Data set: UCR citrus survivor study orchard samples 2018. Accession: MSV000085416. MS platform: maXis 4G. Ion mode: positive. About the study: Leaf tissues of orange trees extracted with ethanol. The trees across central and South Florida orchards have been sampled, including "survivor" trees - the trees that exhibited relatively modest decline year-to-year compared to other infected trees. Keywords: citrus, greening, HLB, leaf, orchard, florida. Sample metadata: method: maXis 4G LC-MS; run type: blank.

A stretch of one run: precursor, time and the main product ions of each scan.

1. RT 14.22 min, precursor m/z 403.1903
80.9476[333]
95.0856[308]
121.0598[241]
123.0422[412]
137.0583[291]
177.0864[200]
265.0967[204]
271.1143[229]
273.0702[175]
307.0938[196]
335.1344[300]
401.1854[687]
401.2933[300]
403.1880[999]

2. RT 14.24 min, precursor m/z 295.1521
90.9748[337]
123.0420[209]
137.0594[159]
158.9761[138]
165.0834[88]
174.0981[96]
181.0690[88]
203.0852[101]
226.9484[262]
237.1109[289]
252.1659[113]
277.2228[101]
293.1707[289]
295.1543[999]

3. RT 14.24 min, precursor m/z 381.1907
99.8533[123]
137.0573[147]
201.0486[142]
223.0931[182]
233.1191[152]
235.1292[150]
257.0826[211]
271.0979[147]
277.1826[123]
293.1488[248]
313.1456[597]
379.1739[363]
379.2114[334]
381.1931[999]

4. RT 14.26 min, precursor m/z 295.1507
123.0430[232]
158.9629[444]
179.0761[167]
189.0938[106]
195.0968[118]
200.9504[103]
213.0502[100]
235.1320[306]
236.1340[120]
237.1061[732]
251.0690[144]
293.1397[264]
293.1780[109]
295.1508[999]

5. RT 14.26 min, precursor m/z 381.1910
80.9467[173]
123.0408[215]
137.0580[217]
163.0730[182]
193.0809[341]
197.0823[170]
209.0783[256]
237.1110[317]
257.0794[361]
313.1414[911]
323.1445[191]
379.1716[426]
379.2116[282]
381.1855[999]

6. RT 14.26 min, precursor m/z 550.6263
85.0619[46]
137.0516[53]
191.0695[45]
193.0825[55]
237.1046[65]
239.1533[53]
255.0937[46]
293.1431[46]
298.3464[178]
421.1543[45]
449.2558[59]
480.2890[48]
485.2075[48]
550.6333[999]

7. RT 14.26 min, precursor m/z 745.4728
137.0580[112]
148.9954[116]
191.1071[89]
193.0813[87]
251.1315[166]
251.1625[136]
327.2318[169]
443.2310[138]
625.5452[97]
709.3876[160]
743.3474[130]
743.4564[329]
743.6603[97]
745.4775[999]

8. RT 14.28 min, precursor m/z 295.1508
90.9750[280]
123.0437[174]
154.0603[98]
158.9678[306]
177.0843[157]
181.0869[202]
195.1022[157]
205.1177[121]
237.1135[366]
238.1075[108]
248.1652[117]
293.1429[291]
293.1693[132]
295.1508[999]

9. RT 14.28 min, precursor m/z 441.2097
123.0402[412]
138.0645[130]
181.0829[130]
193.0851[327]
197.0743[331]
207.1097[132]
209.0798[145]
237.1146[143]
251.1269[145]
291.1585[209]
295.1491[216]
403.1856[124]
439.2247[642]
441.2090[999]

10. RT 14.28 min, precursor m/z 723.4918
148.9976[249]
153.0555[37]
181.0814[47]
222.1200[37]
440.2642[38]
467.2494[40]
598.4901[67]
647.7990[37]
685.4336[999]
686.4377[277]
687.4371[83]
720.4626[61]
721.4581[143]
723.4864[556]

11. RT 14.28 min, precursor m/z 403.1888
123.0368[265]
137.0588[345]
173.1168[210]
183.0699[235]
197.0827[340]
219.1774[190]
265.1866[205]
334.1180[445]
335.1276[320]
336.1303[390]
357.1765[190]
401.1848[659]
401.2096[999]
403.1892[654]

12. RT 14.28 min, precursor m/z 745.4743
123.0416[144]
138.9049[119]
211.0058[130]
465.2480[157]
466.2350[175]
467.2497[219]
468.2596[128]
709.3805[133]
741.6523[130]
742.4666[135]
743.3870[168]
743.4376[177]
743.5319[117]
745.4762[999]

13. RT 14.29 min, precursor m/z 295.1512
90.9749[161]
137.0578[169]
158.9629[349]
165.0872[158]
179.0684[284]
195.1007[177]
207.0977[172]
226.9508[194]
235.1277[142]
237.1092[565]
237.1511[139]
238.1158[153]
293.1370[246]
295.1512[999]

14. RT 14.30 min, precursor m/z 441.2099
123.0420[182]
137.0581[352]
162.9987[182]
181.0846[291]
191.0318[235]
197.0749[526]
209.0890[201]
223.0918[220]
237.1114[201]
267.1169[185]
309.1255[182]
439.1978[999]
439.2344[704]
441.2128[674]

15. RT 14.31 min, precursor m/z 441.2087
121.0572[146]
123.0418[439]
137.0590[345]
169.0857[157]
211.0925[135]
237.1067[146]
253.1397[133]
267.1183[172]
309.1397[161]
311.1425[257]
325.1627[135]
439.2162[720]
439.2636[164]
441.2085[999]

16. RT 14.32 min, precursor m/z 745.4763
83.0547[156]
125.0620[139]
170.9787[292]
223.0925[136]
311.1433[147]
323.1483[237]
325.2154[153]
383.1781[303]
443.2496[188]
660.9843[136]
743.3708[162]
743.4509[537]
743.6155[147]
745.4715[999]

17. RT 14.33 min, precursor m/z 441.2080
123.0416[405]
124.0421[122]
179.0668[117]
209.0795[122]
221.1126[137]
237.1064[329]
255.1188[139]
271.1079[118]
311.1414[155]
381.1818[122]
439.1590[137]
439.1982[296]
439.2320[653]
441.2087[999]

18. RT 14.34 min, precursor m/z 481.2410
115.0686[190]
164.9807[215]
181.0797[357]
221.0808[215]
235.0953[258]
237.1099[737]
251.0679[999]
277.1417[702]
309.1408[181]
311.1506[198]
479.1991[185]
479.2613[564]
479.3028[254]
481.2444[848]

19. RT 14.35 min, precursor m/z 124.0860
105.9565[60]
116.9710[47]
124.0861[999]

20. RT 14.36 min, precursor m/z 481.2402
123.0395[774]
137.0556[312]
177.0929[231]
219.0593[176]
221.1114[182]
226.9491[205]
251.0734[219]
277.1367[214]
293.1728[196]
295.1456[266]
421.2138[202]
479.2258[621]
479.3020[214]
481.2396[999]

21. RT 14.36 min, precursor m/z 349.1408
101.0544[26]
149.0146[25]
149.0992[27]
214.9865[25]
236.0948[33]
243.1335[25]
271.1084[24]
283.1137[47]
291.1521[43]
291.1909[23]
347.1878[43]
347.2210[40]
347.2552[67]
349.1408[999]

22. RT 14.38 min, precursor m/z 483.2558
123.0385[358]
137.0567[173]
181.0834[283]
193.0819[167]
223.0939[139]
249.1110[153]
253.1054[185]
293.1315[167]
335.1789[139]
351.1750[347]
407.2738[127]
480.2717[153]
481.2468[719]
483.2503[999]

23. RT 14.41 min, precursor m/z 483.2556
101.0708[234]
163.0694[226]
181.0827[172]
225.1267[172]
226.9521[205]
336.1825[190]
345.2401[205]
464.1501[172]
480.2661[251]
481.1661[201]
481.2376[992]
481.2786[262]
481.3675[212]
483.2526[999]

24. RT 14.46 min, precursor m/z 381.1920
135.0783[190]
177.0840[270]
179.1071[253]
197.0741[176]
252.8749[200]
305.2169[233]
311.1406[183]
313.1399[596]
314.1498[306]
326.1411[183]
379.1713[240]
379.2043[226]
379.2450[313]
381.1874[999]

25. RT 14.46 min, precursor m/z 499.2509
90.9765[370]
169.1234[213]
181.0791[421]
193.0851[370]
223.0870[208]
226.9502[314]
237.1116[310]
251.1223[259]
255.1178[259]
285.1335[240]
371.2373[199]
497.2300[296]
497.2683[375]
499.2499[999]

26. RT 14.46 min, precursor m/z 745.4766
80.9460[69]
148.9996[76]
273.1819[79]
295.0354[68]
301.2134[82]
311.1401[79]
465.2365[66]
489.2262[100]
489.3034[74]
491.2491[116]
617.4510[66]
741.6945[76]
743.4863[90]
745.4754[999]

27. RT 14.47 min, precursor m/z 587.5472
90.9767[91]
158.9635[104]
181.0834[164]
216.9195[106]
223.0948[137]
243.0548[104]
259.0775[101]
277.1557[104]
333.1839[94]
352.8947[104]
354.9789[96]
585.2161[137]
585.4116[94]
587.5525[999]

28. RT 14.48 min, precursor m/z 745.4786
123.0405[115]
139.0726[97]
170.9878[121]
176.9879[87]
187.0078[83]
211.0120[110]
249.1441[85]
350.1786[98]
439.2393[121]
597.4528[89]
621.4935[83]
634.9558[83]
743.4374[115]
745.4794[999]

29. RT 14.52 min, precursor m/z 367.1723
123.0404[193]
137.0550[259]
176.0780[230]
181.0881[181]
183.0654[251]
196.0738[321]
197.0758[280]
221.1124[193]
237.1094[399]
243.0964[197]
248.9590[201]
365.1629[444]
365.1933[469]
367.1751[999]

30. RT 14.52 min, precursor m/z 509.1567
81.0291[181]
106.0835[152]
119.0072[144]
167.0305[159]
216.9247[248]
251.0672[633]
252.0701[322]
252.9522[166]
266.0961[218]
281.0759[999]
282.0840[429]
293.1681[155]
299.0911[500]
506.4226[166]

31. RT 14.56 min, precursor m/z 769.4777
102.0706[175]
119.1116[198]
148.9923[323]
178.9972[239]
216.9203[220]
226.9491[999]
243.9370[209]
301.1845[182]
362.9228[342]
430.9175[319]
498.9029[448]
597.4627[171]
765.4398[156]
769.4798[957]

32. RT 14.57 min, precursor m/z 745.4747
148.9986[192]
158.9642[338]
200.9510[409]
216.9245[149]
226.9496[472]
325.2084[212]
336.9260[332]
472.9025[283]
540.8916[152]
601.5270[155]
742.4448[195]
743.3999[192]
743.4713[389]
745.4683[999]

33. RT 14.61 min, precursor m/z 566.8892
90.9745[700]
97.1037[196]
111.0021[154]
158.9621[999]
160.0315[158]
226.9512[828]
227.9542[188]
292.9648[162]
294.9404[401]
298.8608[243]
335.1919[179]
362.9280[478]
430.8811[162]
430.9254[222]

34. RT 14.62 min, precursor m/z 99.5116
78.9977[77]
79.9963[172]
88.0033[999]
88.9992[89]
97.0082[783]
98.0053[239]

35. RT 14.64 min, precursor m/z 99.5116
78.0021[26]
78.9967[118]
79.9986[34]
83.9950[103]
87.0047[33]
87.0462[32]
88.0035[999]
89.0015[266]
97.0087[772]
98.0054[495]

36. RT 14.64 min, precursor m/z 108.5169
77.9981[329]
78.9984[68]
80.9425[63]
82.9956[210]
84.0079[95]
87.0030[999]
88.0039[158]
95.0107[168]
96.0094[475]
97.0094[451]
98.0130[546]
98.9525[90]
99.9458[73]
105.0141[222]

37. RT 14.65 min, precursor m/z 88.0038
77.9965[999]
78.9986[257]
79.9410[126]
82.9945[280]
84.0029[206]
85.0074[742]
85.8730[194]
86.1067[194]
88.0046[405]

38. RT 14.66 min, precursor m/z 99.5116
77.9984[46]
78.9983[257]
79.0185[21]
79.9976[52]
83.9954[91]
84.9936[21]
87.0034[89]
88.0031[657]
89.0009[363]
92.9473[22]
94.0026[34]
96.0103[126]
97.0094[999]
98.0061[321]

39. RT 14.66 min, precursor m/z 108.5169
78.0000[106]
78.9969[24]
82.9978[75]
86.0059[77]
87.0038[999]
88.0033[150]
88.0262[31]
90.9467[37]
95.0083[58]
96.0087[582]
97.0090[29]
98.0140[130]
99.0077[24]
107.0117[26]

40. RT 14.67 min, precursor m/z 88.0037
77.9977[999]
81.9337[166]
81.9988[208]
82.9968[502]
85.0052[262]
86.0038[241]

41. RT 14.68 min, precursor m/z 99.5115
77.9995[63]
78.9985[158]
79.9984[73]
81.9365[55]
83.9957[182]
87.0035[538]
87.9758[45]
88.0045[565]
88.0256[63]
89.0033[151]
90.0057[52]
96.0076[370]
97.0095[999]
98.0076[839]

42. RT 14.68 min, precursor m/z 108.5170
77.9985[360]
79.0597[22]
81.9363[44]
82.9964[64]
86.0049[49]
87.0038[999]
87.0521[31]
88.0036[109]
95.0115[118]
96.0085[507]
98.0129[23]
99.0129[56]
105.0145[48]

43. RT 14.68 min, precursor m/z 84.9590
84.9591[999]

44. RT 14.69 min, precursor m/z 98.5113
77.9979[138]
82.9942[48]
87.0043[999]
87.0658[21]
88.0042[587]
89.0013[38]
93.0017[55]
96.0081[882]
97.0070[247]

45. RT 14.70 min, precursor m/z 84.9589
78.9978[96]
79.9996[75]
84.9586[999]

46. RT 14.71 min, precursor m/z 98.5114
77.9975[331]
82.9966[82]
84.8731[23]
86.0066[31]
86.9415[26]
87.0038[999]
88.0031[91]
90.9015[21]
90.9451[30]
95.0123[45]
96.0086[719]
97.0093[86]

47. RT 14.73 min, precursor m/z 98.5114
77.9975[202]
78.9934[26]
79.0175[43]
82.9966[92]
87.0033[999]
88.0031[48]
88.0230[142]
89.0018[38]
95.0122[51]
96.0090[522]
97.0092[94]

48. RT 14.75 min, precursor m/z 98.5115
77.9979[178]
86.0054[48]
87.0035[999]
88.0049[58]
88.0250[21]
90.9457[21]
96.0089[510]
96.0426[27]
97.0077[75]

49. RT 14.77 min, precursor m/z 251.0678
84.9589[194]
92.0293[124]
129.9896[141]
161.0595[138]
166.0906[134]
176.0342[131]
183.0170[162]
183.0572[127]
195.0633[247]
201.0118[124]
206.9861[124]
226.8984[275]
244.1779[162]
251.0658[999]

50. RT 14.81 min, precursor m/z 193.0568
105.9516[493]
128.0589[244]
133.0412[192]
133.9576[154]
134.0208[441]
135.0423[349]
140.9474[154]
143.0267[281]
152.0294[428]
161.0346[999]
161.1280[176]
170.0403[904]
185.0612[241]
193.0540[203]

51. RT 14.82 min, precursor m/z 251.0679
128.9466[54]
141.9589[61]
155.9759[53]
157.0622[56]
178.9251[71]
194.0604[59]
202.0438[56]
203.0743[53]
209.0557[115]
222.0660[58]
226.9181[135]
242.0874[66]
244.9180[51]
251.0701[999]

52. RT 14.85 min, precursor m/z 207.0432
84.9581[843]
102.9683[232]
113.9670[116]
113.9855[140]
118.9686[116]
121.9705[113]
125.9831[999]
128.9546[238]
140.0288[150]
141.0192[116]
143.9960[208]
163.0204[168]
176.0363[147]
185.0168[116]

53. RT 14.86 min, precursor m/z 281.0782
112.9552[67]
143.8602[78]
153.0673[78]
199.0763[74]
200.8703[114]
218.8757[76]
228.8559[143]
231.9008[105]
241.8783[93]
243.0999[93]
249.9129[86]
259.8954[86]
260.8957[112]
281.0762[999]

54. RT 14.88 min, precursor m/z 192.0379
88.9662[369]
102.9461[340]
110.0108[340]
111.9835[418]
123.9783[347]
128.9498[425]
133.9634[411]
135.0438[453]
146.9768[588]
155.9781[340]
164.9864[858]
172.0295[999]
185.0573[999]
189.0512[397]

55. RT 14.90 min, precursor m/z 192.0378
125.0007[331]
128.9507[277]
142.0042[346]
146.9586[232]
159.0383[514]
160.0188[435]
164.9843[247]
167.9858[297]
168.0194[232]
169.0480[460]
171.9738[232]
172.0254[999]
185.0583[603]
192.0376[806]

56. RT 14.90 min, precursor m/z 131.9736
84.9583[250]
88.0093[809]
90.9014[833]
97.0095[250]
99.0028[494]
101.9401[404]
103.9540[226]
104.0105[428]
105.0159[226]
108.9890[375]
113.9643[606]
119.9602[232]
122.0178[999]
126.9708[268]

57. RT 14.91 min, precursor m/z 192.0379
105.9585[534]
107.9302[392]
107.9571[250]
113.9629[244]
128.9504[999]
133.9651[312]
142.0068[431]
146.9601[988]
149.9529[426]
158.0328[244]
172.0262[624]
183.1655[301]
185.0572[534]
192.0411[851]

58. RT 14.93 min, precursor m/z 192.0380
108.9580[321]
128.9512[683]
133.9604[326]
146.9627[270]
164.9825[341]
167.9784[301]
168.9444[285]
172.0286[459]
175.0345[301]
177.0464[326]
185.0623[347]
189.0515[515]
190.0398[658]
192.0384[999]

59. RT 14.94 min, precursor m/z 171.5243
104.0086[312]
113.9635[296]
122.0179[199]
130.0102[189]
130.9626[195]
130.9823[199]
131.0476[195]
131.9282[217]
132.0032[164]
139.9861[268]
148.9767[164]
149.9392[199]
150.0164[999]
153.9967[167]

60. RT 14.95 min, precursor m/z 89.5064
76.9993[121]
77.9984[480]
81.9353[29]
81.9990[35]
82.9965[132]
86.0058[79]
87.0037[999]
87.0306[21]
88.0035[82]

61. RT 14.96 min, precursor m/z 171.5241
84.9579[290]
91.0544[424]
102.9518[245]
108.9613[285]
128.0619[321]
128.9505[308]
130.0080[602]
132.0071[696]
148.0141[254]
148.9783[401]
149.9411[999]
150.0132[834]
160.0177[477]
169.0522[312]

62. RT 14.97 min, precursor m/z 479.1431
213.0404[22]
251.0677[999]
252.0730[119]
253.0715[21]
269.0784[163]
278.8111[31]
383.1131[23]

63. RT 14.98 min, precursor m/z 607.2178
81.0301[21]
243.0633[37]
244.1746[43]
281.0793[50]
282.0825[27]
285.0414[37]
345.2401[68]
346.2436[110]
349.1416[999]
350.1435[170]
386.1100[35]
476.1344[22]
491.1494[39]

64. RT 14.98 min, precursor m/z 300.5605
129.9676[96]
155.0829[119]
175.0379[999]
185.0594[184]
213.0561[683]
228.0768[162]
229.0853[154]
230.8631[98]
231.0999[660]
243.0959[158]
281.0652[134]
287.0756[196]
288.0804[141]
289.0626[169]

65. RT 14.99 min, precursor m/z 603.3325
81.0311[91]
125.0575[82]
213.0541[237]
228.0789[74]
243.1723[133]
281.0768[82]
327.1667[42]
343.2254[47]
345.2386[904]
346.2414[192]
349.1410[999]
350.1441[117]
374.0041[47]
386.1134[61]

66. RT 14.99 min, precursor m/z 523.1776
172.0482[43]
175.0358[49]
185.0621[44]
200.0526[40]
201.0476[44]
229.0885[44]
243.0673[143]
243.1104[37]
265.0833[999]
266.0869[152]
267.0999[151]
281.0784[422]
299.0836[93]
374.0035[44]

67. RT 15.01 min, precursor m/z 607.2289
213.0501[30]
229.0834[22]
243.0681[31]
244.1713[30]
259.0995[27]
281.0777[34]
345.2383[81]
346.2401[127]
349.1397[999]
350.1453[200]
351.1479[31]
491.1461[44]

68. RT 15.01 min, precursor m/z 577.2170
183.0989[25]
213.0555[85]
214.0595[25]
243.1714[28]
244.1769[34]
251.0664[30]
321.1483[44]
345.2358[80]
346.2402[136]
347.2455[41]
349.1425[999]
350.1425[227]
366.9998[21]

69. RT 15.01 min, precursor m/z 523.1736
141.0188[56]
213.0522[73]
227.0706[48]
229.0840[124]
255.0482[47]
265.0829[999]
266.0872[119]
267.0985[239]
281.0779[233]
297.0582[61]
299.0864[50]
410.1181[55]
416.4909[44]
467.9626[49]

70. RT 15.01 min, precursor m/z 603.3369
81.0300[51]
125.0587[137]
185.0600[57]
213.0544[316]
214.0588[81]
229.0871[72]
243.1710[239]
244.1708[54]
281.0760[93]
345.2393[999]
346.2419[260]
349.1405[826]
350.1436[63]
374.0065[92]
